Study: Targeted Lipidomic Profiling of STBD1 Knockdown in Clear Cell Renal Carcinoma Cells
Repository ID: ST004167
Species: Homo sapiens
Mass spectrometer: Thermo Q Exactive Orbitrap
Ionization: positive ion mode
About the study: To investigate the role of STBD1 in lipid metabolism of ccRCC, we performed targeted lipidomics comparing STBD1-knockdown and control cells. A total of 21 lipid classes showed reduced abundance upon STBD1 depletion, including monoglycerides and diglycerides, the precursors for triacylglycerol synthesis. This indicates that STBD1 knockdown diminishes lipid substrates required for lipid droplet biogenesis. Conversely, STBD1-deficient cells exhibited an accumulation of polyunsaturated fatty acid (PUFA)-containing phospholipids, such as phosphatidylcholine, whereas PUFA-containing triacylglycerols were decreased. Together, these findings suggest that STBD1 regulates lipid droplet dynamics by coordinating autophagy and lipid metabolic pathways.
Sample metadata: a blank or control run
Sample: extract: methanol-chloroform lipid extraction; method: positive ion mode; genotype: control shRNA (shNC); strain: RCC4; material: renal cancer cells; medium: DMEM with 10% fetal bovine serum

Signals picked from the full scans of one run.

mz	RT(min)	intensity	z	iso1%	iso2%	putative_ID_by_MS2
365.1053	0.74	3.8e6	-	-	-
338.3415	0.74	4.0e5	1	23	-	C22H44NO+
210.1335	0.77	1.1e7	-	-	-
388.2540	0.77	3.4e6	1	20	-	C16H34O9 [M+NH4]+
432.2804	0.77	3.3e6	1	20	-
476.3067	0.77	2.9e6	1	21	-
202.1801	0.77	2.8e6	-	-	-
204.1230	0.77	2.6e6	-	-	-	C9H18NO4+
242.0997	0.77	1.8e6	-	-	-
520.3330	0.77	1.7e6	1	26	-	undecaethylene glycol, C22H46O12 [M+NH4]+
232.1542	0.77	1.4e6	-	-	-	C11H22NO4+
564.3592	0.77	1.0e6	-	-	-
259.1133	0.77	5.4e5	-	-	-
205.0972	0.77	4.3e5	-	-	-
415.2537	0.77	4.1e5	-	-	-
280.0920	0.79	1.4e7	-	-	-	C8H20NO6P [M+Na]+
210.0501	0.79	5.6e6	-	-	-
232.1154	0.79	5.2e6	-	-	-
349.1831	0.79	2.8e6	-	-	-
305.1570	0.79	2.5e6	-	-	-
352.2318	0.79	2.4e6	-	-	-
313.0518	0.79	1.7e6	-	-	-
344.2278	0.79	1.7e6	-	-	-	C14H30O8 [M+NH4]+
226.0448	0.79	1.6e6	-	-	-
327.2013	0.79	1.6e6	1	14	-	C14H30O8 [M+H]+
283.1750	0.79	1.2e6	-	-	-	Hexaethylene glycol, C12H26O7 [M+H]+
217.1046	0.79	1.1e6	-	-	-
216.9226	0.79	1.1e6	-	-	-
261.1308	0.79	1.0e6	-	-	-
249.0609	0.79	1.0e6	-	-	-
371.2275	0.79	9.5e5	-	-	-
245.1358	0.81	4.1e6	-	-	-
321.1308	0.81	2.7e6	-	-	-
231.1202	0.81	1.4e6	-	-	-
201.1097	0.81	1.2e6	-	-	-
365.1573	0.81	6.9e5	-	-	-
453.2097	0.81	4.7e5	-	-	-
243.1204	0.81	4.0e5	-	-	-
262.2375	0.84	1.9e7	1	15	-
215.1253	0.84	3.5e6	-	-	-
296.0660	0.84	2.4e6	-	-	-	C8H20NO6P [M+K]+
307.0438	0.84	1.3e6	-	-	-
218.2114	0.86	4.4e7	1	13	-	C12H28NO2+
273.1670	0.86	3.9e6	-	-	-
231.0992	0.86	7.3e5	-	-	-
290.2687	0.89	1.6e7	-	-	-
334.2951	0.89	4.4e6	-	-	-
246.2426	0.91	5.7e7	1	15	-	C14H32NO2+
496.5759	0.91	2.9e6	-	-	-
463.3643	0.93	4.5e6	-	-	-
452.0286	0.93	3.0e6	-	-	-
454.3119	0.93	2.9e6	-	-	-
382.7172	0.93	2.9e6	-	-	-
453.1673	0.95	4.7e8	1	26	6
502.3163	0.95	4.7e7	1	33	7
867.3718	0.95	2.9e7	1	57	23
295.1176	0.95	2.0e7	1	21	-	C15H19O6+
477.3800	0.95	1.7e7	1	27	-
393.2860	0.95	6.2e6	-	-	-
381.0585	0.95	1.4e6	-	-	-
415.2114	0.97	1.4e9	1	27	5
376.2591	0.97	8.0e6	1	31	-
461.2728	0.97	6.7e6	1	22	-
381.8321	0.97	5.9e6	-	-	-
277.1068	0.97	3.4e6	-	-	-	C15H17O5+
281.1382	0.99	5.9e7	1	17	-	C15H21O5+
516.3322	0.99	3.2e7	1	34	6	C30H46NO6+
397.2010	0.99	2.3e7	1	22	-	C24H29O5+
414.2123	0.99	6.1e6	-	-	-
458.2536	0.99	4.4e6	-	-	-	C26H36NO6+
279.1227	0.99	3.0e6	-	-	-	C15H19O5+
399.1720	0.99	2.6e6	-	-	-
432.2381	1.01	2.0e8	1	27	4
318.3002	1.01	1.2e8	1	19	2
362.3263	1.01	2.8e7	1	26	-
846.4423	1.01	2.3e7	1	48	15
488.3009	1.01	1.7e7	-	-	-	C28H42NO6+
460.2526	1.01	4.7e6	-	-	-
263.1276	1.01	2.0e6	-	-	-	C15H19O4+
437.1934	1.02	2.8e7	1	26	6
474.2685	1.02	1.9e6	-	-	-
384.3084	1.02	1.5e6	-	-	-
274.2739	1.03	3.4e8	1	17	2
851.3971	1.03	5.0e6	1	48	-
701.0118	1.03	4.6e6	-	-	-
340.2823	1.03	3.7e6	-	-	-
274.8132	1.03	1.9e6	-	-	-
273.7376	1.03	1.7e6	-	-	-
785.9914	1.03	1.7e6	-	-	-
564.1935	1.03	1.5e6	-	-	-
474.2851	1.06	2.2e7	1	31	-	C27H40NO6+
446.2536	1.06	1.5e7	1	30	-	C25H36NO6+
644.4520	1.06	8.6e6	1	41	-
489.3042	1.06	5.2e6	-	-	-
473.2650	1.06	3.1e6	-	-	-
294.3975	1.06	2.1e6	-	-	-
256.1467	1.06	1.4e6	-	-	-
460.2691	1.07	2.0e7	-	-	-
459.2487	1.07	1.1e7	-	-	-
230.2477	1.09	1.6e7	1	13	-
